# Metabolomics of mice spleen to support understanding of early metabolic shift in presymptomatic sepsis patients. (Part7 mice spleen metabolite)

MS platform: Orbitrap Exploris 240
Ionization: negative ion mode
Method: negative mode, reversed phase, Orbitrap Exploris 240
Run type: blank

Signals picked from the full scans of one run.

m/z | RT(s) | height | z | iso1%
306.829 | 2 | 7.7e4 | - | -
234.924 | 3 | 8.6e4 | - | -
351.827 | 3 | 8.1e4 | - | -
159.897 | 3 | 6.3e4 | - | -
165.933 | 3 | 3.6e4 | - | -
146.931 | 4 | 6.2e4 | - | -
238.937 | 4 | 3.9e4 | - | -
108.989 | 5 | 5.8e4 | - | -
538.747 | 5 | 3.7e4 | - | -
320.865 | 5 | 2.8e4 | - | -
511.829 | 5 | 2.3e4 | - | -
673.741 | 5 | 2.1e4 | - | -
451.808 | 5 | 3.5e4 | - | -
303.913 | 5 | 2.6e4 | - | -
232.931 | 6 | 7.4e4 | - | -
498.785 | 6 | 5.9e4 | - | -
476.776 | 6 | 3.3e4 | - | -
189.940 | 6 | 2.2e4 | - | -
217.872 | 6 | 2.2e4 | - | -
673.705 | 6 | 2.1e4 | - | -
274.859 | 7 | 7.8e4 | - | -
138.907 | 7 | 7.2e4 | - | -
189.932 | 7 | 7.0e4 | - | -
131.952 | 7 | 6.9e4 | - | -
486.786 | 7 | 2.5e4 | - | -
219.952 | 7 | 9.1e4 | - | -
188.942 | 7 | 6.3e4 | - | -
496.790 | 7 | 6.2e4 | - | -
654.720 | 7 | 5.8e4 | 1 | 37
525.808 | 7 | 4.9e4 | - | -
521.774 | 7 | 3.4e4 | - | -
646.686 | 7 | 3.3e4 | - | -
346.827 | 7 | 2.6e4 | - | -
149.962 | 7 | 2.1e4 | - | -
611.718 | 8 | 8.1e4 | 1 | 30
349.868 | 8 | 7.9e4 | - | -
334.864 | 8 | 7.7e4 | - | -
482.790 | 8 | 7.3e4 | 1 | 28
316.870 | 8 | 4.5e4 | - | -
209.927 | 8 | 3.9e4 | - | -
321.872 | 8 | 3.5e4 | - | -
601.688 | 8 | 3.2e4 | - | -
497.813 | 8 | 2.8e4 | - | -
178.988 | 8 | 2.8e4 | - | -
539.788 | 8 | 2.5e4 | - | -
478.818 | 8 | 2.5e4 | - | -
294.869 | 8 | 2.3e4 | - | -
554.720 | 9 | 8.1e4 | 1 | 33
330.887 | 9 | 7.5e4 | - | -
335.862 | 9 | 7.4e4 | - | -
262.858 | 9 | 7.0e4 | - | -
408.789 | 9 | 5.4e4 | - | -
280.869 | 9 | 4.1e4 | - | -
495.791 | 9 | 3.8e4 | - | -
292.869 | 9 | 3.6e4 | - | -
142.897 | 9 | 3.5e4 | - | -
421.797 | 9 | 2.8e4 | - | -
106.993 | 9 | 2.6e4 | - | -
185.947 | 9 | 2.5e4 | - | -
558.717 | 9 | 2.5e4 | - | -
148.939 | 9 | 2.5e4 | - | -
325.833 | 9 | 2.4e4 | - | -
100.904 | 9 | 5.4e4 | - | -
344.829 | 9 | 2.9e4 | - | -
453.787 | 10 | 9.3e4 | - | -
128.878 | 10 | 8.4e4 | - | -
121.913 | 10 | 7.8e4 | - | -
178.880 | 10 | 7.5e4 | - | -
298.835 | 10 | 6.7e4 | - | -
297.827 | 10 | 4.5e4 | - | -
253.773 | 10 | 3.6e4 | - | -
312.851 | 10 | 3.1e4 | - | -
318.799 | 10 | 3.1e4 | - | -
144.894 | 10 | 3.1e4 | - | -
410.789 | 10 | 2.2e4 | - | -
159.916 | 10 | 2.1e4 | - | -
198.803 | 11 | 3.2e4 | - | -
235.910 | 11 | 2.5e4 | - | -
599.718 | 12 | 2.8e4 | - | -
126.905 | 12 | 2.3e4 | - | -
114.951 | 12 | 2.2e4 | - | -
138.860 | 12 | 9.0e4 | - | -
420.790 | 12 | 4.2e4 | - | -
252.830 | 12 | 3.8e4 | - | -
476.819 | 12 | 3.5e4 | - | -
562.727 | 12 | 3.1e4 | - | -
447.815 | 12 | 3.0e4 | - | -
300.832 | 12 | 2.2e4 | - | -
184.957 | 13 | 7.9e4 | - | -
108.936 | 13 | 3.2e4 | - | -
342.833 | 13 | 3.1e4 | - | -
260.837 | 13 | 2.9e4 | - | -
178.815 | 13 | 2.7e4 | - | -
318.867 | 13 | 2.7e4 | - | -
324.835 | 13 | 2.2e4 | - | -
363.876 | 13 | 2.2e4 | - | -
301.885 | 14 | 3.5e4 | - | -
305.860 | 14 | 2.7e4 | - | -
203.074 | 14 | 2.2e4 | - | -
673.706 | 14 | 2.1e4 | - | -
